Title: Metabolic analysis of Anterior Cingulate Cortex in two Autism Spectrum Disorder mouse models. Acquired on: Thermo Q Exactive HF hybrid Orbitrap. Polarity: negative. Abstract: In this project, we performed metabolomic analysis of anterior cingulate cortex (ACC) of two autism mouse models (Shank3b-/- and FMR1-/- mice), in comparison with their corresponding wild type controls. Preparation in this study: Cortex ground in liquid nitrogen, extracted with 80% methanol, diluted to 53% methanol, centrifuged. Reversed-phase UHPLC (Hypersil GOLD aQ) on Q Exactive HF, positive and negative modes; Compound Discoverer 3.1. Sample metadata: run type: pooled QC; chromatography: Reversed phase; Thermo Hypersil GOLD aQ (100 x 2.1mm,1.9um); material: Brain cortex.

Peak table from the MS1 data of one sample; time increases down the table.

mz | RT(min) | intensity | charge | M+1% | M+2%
887.735 | 9.20 | 7.9e4 | 3 | 171 | -
889.403 | 9.20 | 3.3e4 | 3 | 88 | -
753.227 | 9.21 | 4.3e4 | 1 | 36 | 13
573.273 | 9.24 | 2.3e4 | 1 | 28 | -
858.724 | 9.26 | 7.2e4 | 3 | 176 | -
942.481 | 9.30 | 2.6e4 | 2 | 110 | -
906.781 | 9.31 | 2.2e4 | - | - | -
921.802 | 9.32 | 3.3e4 | 3 | 191 | -
988.497 | 9.33 | 3.4e4 | 1 | 24 | -
1006.464 | 9.33 | 2.3e4 | 1 | 38 | -
651.664 | 9.34 | 4.9e4 | 3 | 96 | -
986.826 | 9.34 | 2.0e5 | 3 | 153 | -
977.999 | 9.34 | 1.8e5 | 2 | 105 | -
839.409 | 9.35 | 3.6e4 | 1 | 49 | -
979.503 | 9.35 | 4.6e4 | - | - | -
948.812 | 9.36 | 6.0e4 | 3 | 146 | -
949.814 | 9.36 | 4.2e4 | - | - | -
843.040 | 9.37 | 5.8e4 | 3 | 120 | -
946.078 | 9.38 | 2.2e4 | - | - | -
511.351 | 9.43 | 6.7e4 | 1 | 29 | 6
583.282 | 9.43 | 4.8e4 | - | - | -
966.507 | 9.44 | 2.8e4 | 2 | 112 | -
986.302 | 9.46 | 3.5e4 | - | - | -
986.503 | 9.47 | 2.4e4 | - | - | -
985.901 | 9.47 | 2.7e4 | 1 | 31 | -
743.701 | 9.47 | 2.3e4 | 3 | 109 | -
986.101 | 9.48 | 3.7e4 | - | - | -
669.792 | 9.56 | 2.4e4 | 2 | 75 | -
790.855 | 9.59 | 2.3e4 | 2 | 102 | -
624.436 | 9.59 | 3.8e4 | - | - | -
911.854 | 9.60 | 2.5e4 | - | - | -
911.654 | 9.61 | 2.9e4 | - | - | -
911.454 | 9.62 | 2.3e4 | - | - | -
907.040 | 9.63 | 1.2e5 | 1 | 10 | -
906.640 | 9.63 | 6.0e4 | - | - | -
755.866 | 9.63 | 2.1e4 | - | - | -
755.699 | 9.64 | 2.5e4 | - | - | -
759.374 | 9.64 | 3.2e4 | 1 | 35 | 18
907.441 | 9.65 | 7.3e4 | - | - | -
907.641 | 9.65 | 4.7e4 | - | - | -
906.840 | 9.65 | 1.0e5 | 1 | 21 | -
907.241 | 9.66 | 1.1e5 | - | - | -
893.032 | 9.67 | 2.3e4 | - | - | -
892.631 | 9.68 | 2.8e4 | - | - | -
892.832 | 9.68 | 2.7e4 | - | - | -
883.965 | 9.70 | 2.2e4 | - | - | -
851.294 | 9.70 | 5.5e4 | - | - | -
851.868 | 9.71 | 2.4e4 | - | - | -
887.747 | 9.71 | 2.3e4 | - | - | -
853.832 | 9.71 | 4.8e4 | - | - | -
819.242 | 9.71 | 2.9e4 | - | - | -
737.953 | 9.71 | 4.3e4 | - | - | -
963.033 | 9.71 | 4.3e4 | - | - | -
790.378 | 9.71 | 3.9e4 | - | - | -
737.653 | 9.71 | 3.5e4 | - | - | -
888.105 | 9.71 | 3.4e4 | - | - | -
713.957 | 9.71 | 2.8e4 | - | - | -
965.113 | 9.71 | 2.5e4 | - | - | -
854.677 | 9.71 | 2.3e4 | - | - | -
792.732 | 9.72 | 3.2e4 | - | - | -
850.794 | 9.72 | 3.0e4 | - | - | -
921.945 | 9.72 | 2.4e4 | - | - | -
920.818 | 9.72 | 2.2e4 | - | - | -
962.944 | 9.72 | 7.8e4 | - | - | -
737.921 | 9.72 | 7.5e4 | - | - | -
884.467 | 9.72 | 4.2e4 | - | - | -
884.185 | 9.72 | 2.4e4 | - | - | -
888.822 | 9.72 | 2.3e4 | - | - | -
822.246 | 9.72 | 4.8e4 | - | - | -
884.144 | 9.72 | 4.6e4 | - | - | -
851.447 | 9.73 | 2.1e5 | - | - | -
713.922 | 9.73 | 4.7e4 | - | - | -
884.823 | 9.73 | 4.4e4 | - | - | -
853.908 | 9.73 | 3.5e4 | 2 | 74 | -
921.820 | 9.73 | 3.4e4 | 3 | 112 | -
762.744 | 9.73 | 2.9e4 | - | - | -
922.902 | 9.73 | 2.7e4 | - | - | -
789.413 | 9.73 | 2.2e4 | - | - | -
885.827 | 9.73 | 9.8e4 | - | - | -
851.099 | 9.73 | 4.4e4 | - | - | -
852.256 | 9.73 | 3.9e4 | - | - | -
960.549 | 9.73 | 3.2e4 | - | - | -
765.190 | 9.73 | 2.8e4 | - | - | -
763.367 | 9.74 | 1.6e5 | - | - | -
962.812 | 9.74 | 1.2e5 | - | - | -
821.872 | 9.74 | 7.4e4 | - | - | -
713.954 | 9.74 | 6.6e4 | - | - | -
851.024 | 9.74 | 6.4e4 | - | - | -
713.890 | 9.74 | 5.3e4 | - | - | -
714.020 | 9.74 | 4.5e4 | - | - | -
885.145 | 9.74 | 4.3e4 | - | - | -
714.084 | 9.74 | 4.1e4 | - | - | -
886.425 | 9.74 | 3.6e4 | - | - | -
1009.027 | 9.74 | 3.5e4 | - | - | -
681.206 | 9.74 | 3.3e4 | - | - | -
919.484 | 9.74 | 3.0e4 | - | - | -
960.592 | 9.74 | 2.4e4 | - | - | -
851.408 | 9.74 | 2.9e5 | - | - | -
851.563 | 9.74 | 2.1e5 | - | - | -
819.838 | 9.74 | 2.1e5 | - | - | -
790.557 | 9.74 | 1.8e5 | - | - | -
763.262 | 9.74 | 1.4e5 | - | - | -
885.866 | 9.74 | 1.1e5 | - | - | -
921.860 | 9.74 | 1.0e5 | - | - | -
763.470 | 9.74 | 9.6e4 | - | - | -
737.887 | 9.74 | 8.9e4 | - | - | -
853.792 | 9.74 | 8.1e4 | - | - | -
789.988 | 9.74 | 6.2e4 | - | - | -
713.987 | 9.74 | 6.0e4 | - | - | -
737.720 | 9.74 | 5.5e4 | - | - | -
853.597 | 9.74 | 5.3e4 | - | - | -
960.721 | 9.74 | 4.9e4 | - | - | -
850.869 | 9.74 | 4.2e4 | - | - | -
961.899 | 9.74 | 3.8e4 | - | - | -
964.977 | 9.74 | 3.7e4 | - | - | -
1006.848 | 9.74 | 3.2e4 | - | - | -
920.069 | 9.74 | 3.1e4 | 2 | 110 | -
791.195 | 9.74 | 3.1e4 | - | - | -
848.598 | 9.74 | 2.3e4 | - | - | -
885.666 | 9.74 | 2.2e5 | - | - | -
962.638 | 9.74 | 1.8e5 | - | - | -
851.717 | 9.74 | 1.4e5 | - | - | -
962.549 | 9.74 | 1.2e5 | - | - | -
922.318 | 9.74 | 1.2e5 | - | - | -
819.726 | 9.74 | 1.1e5 | 3 | 186 | -
820.172 | 9.74 | 1.0e5 | - | - | -
763.158 | 9.74 | 9.1e4 | - | - | -
819.283 | 9.74 | 7.2e4 | - | - | -
924.899 | 9.74 | 7.2e4 | - | - | -
818.246 | 9.74 | 7.1e4 | - | - | -
1006.716 | 9.74 | 6.3e4 | - | - | -
962.419 | 9.74 | 5.5e4 | - | - | -
714.051 | 9.74 | 5.5e4 | - | - | -
921.733 | 9.74 | 4.9e4 | - | - | -
790.380 | 9.74 | 4.6e4 | - | - | -
818.171 | 9.74 | 4.3e4 | - | - | -
885.305 | 9.74 | 4.1e4 | - | - | -
790.164 | 9.74 | 3.4e4 | - | - | -
1008.890 | 9.74 | 3.0e4 | - | - | -
965.374 | 9.74 | 2.9e4 | - | - | -
884.306 | 9.74 | 2.9e4 | - | - | -
921.441 | 9.74 | 2.1e4 | - | - | -
885.586 | 9.75 | 2.7e5 | - | - | -
922.528 | 9.75 | 2.3e5 | - | - | -
922.695 | 9.75 | 1.8e5 | - | - | -
790.845 | 9.75 | 1.1e5 | - | - | -
790.450 | 9.75 | 1.0e5 | - | - | -
737.854 | 9.75 | 9.5e4 | - | - | -
851.756 | 9.75 | 8.5e4 | - | - | -
1006.759 | 9.75 | 7.2e4 | - | - | -
965.201 | 9.75 | 6.7e4 | - | - | -
737.820 | 9.75 | 6.2e4 | - | - | -
963.029 | 9.75 | 5.6e4 | - | - | -
819.173 | 9.75 | 5.0e4 | - | - | -
965.286 | 9.75 | 4.7e4 | - | - | -
849.753 | 9.75 | 4.3e4 | - | - | -
853.557 | 9.75 | 3.9e4 | - | - | -
919.652 | 9.75 | 3.5e4 | - | - | -
851.486 | 9.75 | 2.6e5 | - | - | -
922.611 | 9.75 | 2.3e5 | - | - | -
962.593 | 9.75 | 1.9e5 | - | - | -
962.769 | 9.75 | 1.6e5 | - | - | -
790.629 | 9.75 | 1.6e5 | - | - | -
922.861 | 9.75 | 9.0e4 | - | - | -
1006.350 | 9.75 | 8.9e4 | - | - | -
921.901 | 9.75 | 7.8e4 | - | - | -
1006.302 | 9.75 | 6.4e4 | - | - | -
762.710 | 9.75 | 5.7e4 | - | - | -
965.025 | 9.75 | 5.4e4 | - | - | -
853.635 | 9.75 | 5.0e4 | - | - | -
887.783 | 9.75 | 5.0e4 | - | - | -
882.065 | 9.75 | 4.9e4 | - | - | -
850.292 | 9.75 | 4.1e4 | - | - | -
925.106 | 9.75 | 4.1e4 | - | - | -
921.073 | 9.75 | 3.9e4 | - | - | -
848.756 | 9.75 | 3.5e4 | - | - | -
963.206 | 9.75 | 3.2e4 | - | - | -
886.941 | 9.75 | 3.0e4 | - | - | -
885.626 | 9.76 | 2.8e5 | - | - | -
885.706 | 9.76 | 2.2e5 | - | - | -
962.725 | 9.76 | 1.9e5 | - | - | -
922.402 | 9.76 | 1.6e5 | - | - | -
851.331 | 9.76 | 1.4e5 | - | - | -
887.983 | 9.76 | 8.5e4 | - | - | -
851.795 | 9.76 | 6.5e4 | - | - | -
884.984 | 9.76 | 6.5e4 | - | - | -
853.752 | 9.76 | 6.3e4 | - | - | -
924.940 | 9.76 | 6.2e4 | - | - | -
820.837 | 9.76 | 6.2e4 | - | - | -
887.942 | 9.76 | 6.1e4 | - | - | -
818.282 | 9.76 | 5.9e4 | - | - | -
965.068 | 9.76 | 5.2e4 | - | - | -
884.465 | 9.76 | 4.8e4 | - | - | -
819.467 | 9.76 | 4.4e4 | - | - | -
921.984 | 9.76 | 4.4e4 | - | - | -
883.746 | 9.76 | 4.1e4 | - | - | -
762.675 | 9.76 | 3.9e4 | - | - | -
816.984 | 9.76 | 3.0e4 | - | - | -
848.712 | 9.76 | 2.5e4 | - | - | -
819.949 | 9.76 | 2.6e5 | - | - | -
962.681 | 9.76 | 1.9e5 | - | - | -
1006.395 | 9.76 | 1.8e5 | - | - | -
790.738 | 9.76 | 1.8e5 | - | - | -
763.436 | 9.76 | 1.3e5 | - | - | -
885.465 | 9.76 | 1.3e5 | - | - | -
763.332 | 9.76 | 1.3e5 | - | - | -
763.400 | 9.76 | 1.1e5 | - | - | -
922.820 | 9.76 | 9.5e4 | - | - | -
851.255 | 9.76 | 7.8e4 | - | - | -
849.949 | 9.76 | 6.8e4 | - | - | -
1006.144 | 9.76 | 6.4e4 | - | - | -
882.784 | 9.76 | 6.2e4 | - | - | -
822.205 | 9.76 | 6.0e4 | - | - | -
887.701 | 9.76 | 5.8e4 | - | - | -
792.700 | 9.76 | 5.6e4 | - | - | -
851.873 | 9.76 | 4.8e4 | - | - | -
1009.212 | 9.76 | 4.3e4 | - | - | -
851.216 | 9.76 | 3.9e4 | - | - | -
817.395 | 9.76 | 3.5e4 | - | - | -
790.949 | 9.76 | 3.3e4 | - | - | -
820.283 | 9.76 | 2.4e4 | - | - | -
851.525 | 9.77 | 2.5e5 | - | - | -
922.444 | 9.77 | 2.4e5 | - | - | -
851.602 | 9.77 | 2.2e5 | - | - | -
790.665 | 9.77 | 1.8e5 | - | - | -
851.370 | 9.77 | 1.7e5 | - | - | -
962.900 | 9.77 | 1.3e5 | - | - | -
820.135 | 9.77 | 1.3e5 | - | - | -
1006.577 | 9.77 | 7.6e4 | - | - | -
887.822 | 9.77 | 7.2e4 | - | - | -
790.022 | 9.77 | 6.6e4 | - | - | -
738.020 | 9.77 | 6.2e4 | - | - | -
924.860 | 9.77 | 5.7e4 | - | - | -
924.815 | 9.77 | 5.1e4 | 3 | 114 | -
821.946 | 9.77 | 5.0e4 | - | - | -
919.606 | 9.77 | 4.9e4 | 1 | 68 | -
821.908 | 9.77 | 4.9e4 | - | - | -
790.092 | 9.77 | 4.3e4 | - | - | -
883.823 | 9.77 | 3.9e4 | - | - | -
818.392 | 9.77 | 3.6e4 | - | - | -
922.486 | 9.77 | 2.4e5 | - | - | -
851.640 | 9.77 | 2.3e5 | - | - | -
885.546 | 9.77 | 2.0e5 | - | - | -
819.801 | 9.77 | 1.8e5 | - | - | -
885.425 | 9.77 | 1.7e5 | - | - | -
790.522 | 9.77 | 1.3e5 | - | - | -
1006.623 | 9.77 | 1.2e5 | - | - | -
819.688 | 9.77 | 1.2e5 | 3 | 151 | -
962.943 | 9.77 | 1.1e5 | - | - | -
887.903 | 9.77 | 1.1e5 | - | - | -
790.773 | 9.77 | 9.8e4 | - | - | -
790.880 | 9.77 | 7.9e4 | - | - | -
1005.894 | 9.77 | 7.4e4 | 1 | 83 | -
820.210 | 9.77 | 7.3e4 | - | - | -
850.675 | 9.77 | 6.7e4 | - | - | -
924.985 | 9.77 | 6.6e4 | - | - | -
886.067 | 9.77 | 5.7e4 | - | - | -
924.232 | 9.77 | 4.6e4 | 2 | 107 | -
820.321 | 9.77 | 3.9e4 | - | - | -
817.280 | 9.77 | 3.8e4 | - | - | -
792.663 | 9.77 | 3.6e4 | - | - | -
961.943 | 9.77 | 2.7e4 | - | - | -
885.506 | 9.78 | 2.0e5 | 1 | 17 | -
851.293 | 9.78 | 1.7e5 | - | - | -
819.987 | 9.78 | 1.7e5 | - | - | -
790.701 | 9.78 | 1.6e5 | - | - | -
790.486 | 9.78 | 1.5e5 | - | - | -
763.297 | 9.78 | 1.5e5 | - | - | -
1006.442 | 9.78 | 1.3e5 | - | - | -
962.856 | 9.78 | 1.3e5 | - | - | -
1006.671 | 9.78 | 1.2e5 | - | - | -
962.505 | 9.78 | 9.9e4 | - | - | -
922.737 | 9.78 | 9.5e4 | - | - | -
763.506 | 9.78 | 8.1e4 | - | - | -
763.469 | 9.78 | 8.1e4 | - | - | -
819.244 | 9.78 | 7.5e4 | 1 | 74 | -
850.831 | 9.78 | 7.0e4 | - | - | -
959.596 | 9.78 | 6.4e4 | - | - | -
962.985 | 9.78 | 6.4e4 | - | - | -
888.062 | 9.78 | 6.3e4 | - | - | -
888.945 | 9.78 | 6.2e4 | - | - | -
921.945 | 9.78 | 5.2e4 | - | - | -
819.394 | 9.78 | 4.7e4 | - | - | -
851.142 | 9.78 | 4.7e4 | - | - | -
793.734 | 9.78 | 4.7e4 | - | - | -
852.330 | 9.78 | 4.5e4 | - | - | -
991.914 | 9.78 | 3.6e4 | 2 | 77 | -
737.618 | 9.78 | 3.3e4 | - | - | -
991.665 | 9.78 | 3.2e4 | 2 | 103 | -
804.912 | 9.78 | 2.5e4 | - | - | -
819.912 | 9.78 | 2.5e5 | - | - | -
922.569 | 9.78 | 2.1e5 | - | - | -
790.593 | 9.78 | 1.9e5 | - | - | -
885.787 | 9.78 | 1.5e5 | - | - | -
819.763 | 9.78 | 1.4e5 | 3 | 91 | -
922.779 | 9.78 | 1.3e5 | - | - | -
790.414 | 9.78 | 9.0e4 | 2 | 51 | -
850.909 | 9.78 | 7.3e4 | - | - | -
884.865 | 9.78 | 7.2e4 | - | - | -
887.863 | 9.78 | 6.7e4 | - | - | -
700.686 | 9.78 | 5.2e4 | 3 | 115 | -
851.025 | 9.78 | 4.8e4 | - | - | -
790.131 | 9.78 | 4.6e4 | - | - | -
965.201 | 9.78 | 4.0e4 | - | - | -
962.030 | 9.78 | 3.5e4 | - | - | -
819.542 | 9.78 | 3.4e4 | - | - | -
851.680 | 9.78 | 1.7e5 | - | - | -
790.808 | 9.78 | 1.2e5 | - | - | -
1006.487 | 9.78 | 1.0e5 | - | - | -
885.385 | 9.78 | 9.2e4 | - | - | -
850.985 | 9.78 | 6.5e4 | - | - | -
921.775 | 9.78 | 5.1e4 | - | - | -
920.486 | 9.78 | 5.1e4 | - | - | -
819.134 | 9.78 | 3.7e4 | - | - | -
962.073 | 9.78 | 3.4e4 | - | - | -
922.360 | 9.79 | 1.6e5 | 1 | 24 | -
763.227 | 9.79 | 1.2e5 | - | - | -
962.463 | 9.79 | 1.1e5 | - | - | -
884.946 | 9.79 | 9.7e4 | - | - | -
854.562 | 9.79 | 9.5e4 | - | - | -
885.346 | 9.79 | 8.7e4 | - | - | -
850.870 | 9.79 | 8.0e4 | - | - | -
888.703 | 9.79 | 7.0e4 | - | - | -
887.944 | 9.79 | 6.3e4 | - | - | -
850.948 | 9.79 | 5.9e4 | - | - | -
853.676 | 9.79 | 5.6e4 | - | - | -
885.186 | 9.79 | 5.1e4 | - | - | -
789.880 | 9.79 | 4.6e4 | - | - | -
765.364 | 9.79 | 4.4e4 | - | - | -
850.412 | 9.79 | 4.3e4 | - | - | -
883.623 | 9.79 | 3.5e4 | - | - | -
819.875 | 9.79 | 2.0e5 | - | - | -
885.747 | 9.79 | 1.8e5 | - | - | -
922.653 | 9.79 | 1.8e5 | - | - | -
1006.531 | 9.79 | 1.2e5 | - | - | -
885.947 | 9.79 | 9.8e4 | - | - | -
888.906 | 9.79 | 8.8e4 | - | - | -
790.379 | 9.79 | 7.4e4 | - | - | -
737.786 | 9.79 | 5.8e4 | - | - | -
853.559 | 9.79 | 4.7e4 | - | - | -
921.693 | 9.79 | 4.5e4 | - | - | -
887.223 | 9.79 | 2.7e4 | - | - | -
854.524 | 9.80 | 7.6e4 | - | - | -
822.911 | 9.80 | 6.0e4 | - | - | -
926.151 | 9.80 | 5.6e4 | - | - | -
793.558 | 9.80 | 5.3e4 | - | - | -
853.483 | 9.80 | 5.3e4 | - | - | -
849.679 | 9.80 | 4.4e4 | - | - | -
966.463 | 9.80 | 3.9e4 | - | - | -
760.984 | 9.80 | 3.8e4 | - | - | -
966.114 | 9.80 | 6.0e4 | - | - | -
1006.258 | 9.80 | 5.8e4 | - | - | -
822.167 | 9.80 | 4.4e4 | - | - | -
1006.809 | 9.80 | 3.3e4 | - | - | -
966.027 | 9.80 | 3.0e4 | - | - | -
818.171 | 9.80 | 2.9e4 | - | - | -
925.026 | 9.81 | 4.3e4 | - | - | -
766.054 | 9.81 | 4.1e4 | - | - | -
966.245 | 9.81 | 3.9e4 | - | - | -
854.484 | 9.81 | 8.3e4 | - | - | -
854.408 | 9.81 | 7.0e4 | - | - | -
921.902 | 9.81 | 3.7e4 | - | - | -
848.677 | 9.81 | 3.4e4 | - | - | -
762.848 | 9.81 | 3.3e4 | - | - | -
822.020 | 9.81 | 3.3e4 | - | - | -
923.026 | 9.81 | 3.0e4 | - | - | -
856.868 | 9.81 | 2.7e4 | - | - | -
884.906 | 9.81 | 6.8e4 | - | - | -
793.485 | 9.81 | 6.0e4 | - | - | -
961.987 | 9.81 | 5.8e4 | - | - | -
853.831 | 9.81 | 5.6e4 | - | - | -
851.180 | 9.81 | 4.7e4 | - | - | -
854.793 | 9.81 | 4.6e4 | - | - | -
889.063 | 9.81 | 4.0e4 | - | - | -
822.724 | 9.81 | 4.0e4 | - | - | -
848.518 | 9.81 | 3.7e4 | - | - | -
766.158 | 9.81 | 3.1e4 | - | - | -
851.062 | 9.81 | 2.9e4 | - | - | -
924.943 | 9.81 | 2.9e4 | - | - | -
792.805 | 9.81 | 2.8e4 | - | - | -
922.358 | 9.82 | 8.4e4 | - | - | -
854.639 | 9.82 | 7.9e4 | - | - | -
792.662 | 9.82 | 6.3e4 | 1 | 54 | -
925.861 | 9.82 | 5.9e4 | - | - | -
793.523 | 9.82 | 4.8e4 | - | - | -
793.377 | 9.82 | 4.7e4 | - | - | -
714.085 | 9.82 | 2.2e4 | - | - | -
819.912 | 9.82 | 1.3e5 | - | - | -
823.022 | 9.82 | 6.7e4 | - | - | -
925.818 | 9.82 | 6.7e4 | - | - | -
885.027 | 9.82 | 6.5e4 | - | - | -
854.756 | 9.82 | 6.0e4 | - | - | -
888.825 | 9.82 | 5.9e4 | - | - | -
888.865 | 9.82 | 5.3e4 | - | - | -
965.288 | 9.82 | 5.0e4 | - | - | -
925.690 | 9.82 | 4.9e4 | - | - | -
822.799 | 9.82 | 4.5e4 | - | - | -
925.150 | 9.82 | 4.4e4 | - | - | -
922.860 | 9.82 | 4.2e4 | - | - | -
885.945 | 9.82 | 3.3e4 | - | - | -
